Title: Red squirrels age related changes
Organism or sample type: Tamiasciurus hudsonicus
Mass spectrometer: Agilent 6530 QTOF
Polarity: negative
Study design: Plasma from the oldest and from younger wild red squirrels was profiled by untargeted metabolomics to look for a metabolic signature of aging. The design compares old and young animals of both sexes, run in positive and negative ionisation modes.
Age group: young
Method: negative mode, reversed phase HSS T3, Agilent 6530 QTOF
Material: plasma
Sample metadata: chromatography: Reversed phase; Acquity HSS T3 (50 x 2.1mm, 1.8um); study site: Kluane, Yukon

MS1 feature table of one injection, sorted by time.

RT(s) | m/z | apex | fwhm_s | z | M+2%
1327 | 207.052 | 1.0e3 | 15 | - | -
1327 | 426.172 | 1.0e3 | 3 | - | -
1327 | 213.185 | 4.6e3 | 3 | 1 | -
1327 | 227.201 | 2.9e3 | 3 | - | -
1327 | 281.174 | 2.6e3 | 2 | - | -
1327 | 342.113 | 2.1e3 | 3 | - | -
1327 | 401.287 | 2.0e3 | 6 | 1 | -
1327 | 816.572 | 1.8e3 | 4 | 1 | -
1327 | 790.528 | 1.4e3 | 2 | - | -
1327 | 732.517 | 1.2e3 | 2 | - | -
1328 | 403.148 | 2.0e3 | 4 | - | -
1328 | 615.372 | 1.9e3 | 2 | - | -
1328 | 621.365 | 1.6e3 | 3 | - | -
1328 | 699.433 | 1.2e3 | 3 | - | -
1328 | 405.138 | 9.7e2 | 3 | - | -
1328 | 701.447 | 5.2e3 | 2 | 1 | 43
1328 | 403.143 | 2.1e3 | 4 | - | -
1328 | 449.188 | 1.1e3 | 3 | - | -
1329 | 621.507 | 5.7e3 | 2 | 1 | -
1329 | 955.707 | 4.7e3 | 2 | 1 | 52
1329 | 382.182 | 4.4e3 | 4 | - | -
1329 | 386.198 | 3.6e3 | 3 | 1 | -
1329 | 383.219 | 2.0e3 | 3 | - | -
1329 | 528.309 | 3.3e3 | 5 | 1 | -
1329 | 399.190 | 2.2e3 | 5 | - | -
1329 | 300.418 | 1.4e3 | 4 | - | -
1329 | 866.589 | 1.0e3 | 3 | 1 | -
1330 | 674.275 | 2.2e3 | 5 | 1 | -
1330 | 602.305 | 1.9e3 | 6 | 1 | -
1330 | 279.233 | 1.8e3 | 5 | - | -
1330 | 363.253 | 1.7e3 | 5 | - | -
1330 | 798.520 | 1.6e3 | 3 | 1 | -
1330 | 532.925 | 9.7e2 | 10 | - | -
1330 | 656.318 | 4.7e3 | 7 | - | -
1330 | 953.564 | 3.7e3 | 3 | 1 | -
1330 | 977.565 | 2.7e3 | 3 | 1 | -
1330 | 479.313 | 2.7e3 | 4 | - | -
1330 | 576.203 | 2.0e3 | 4 | 1 | -
1331 | 568.270 | 4.5e3 | 3 | 1 | -
1331 | 249.182 | 1.4e3 | 3 | - | -
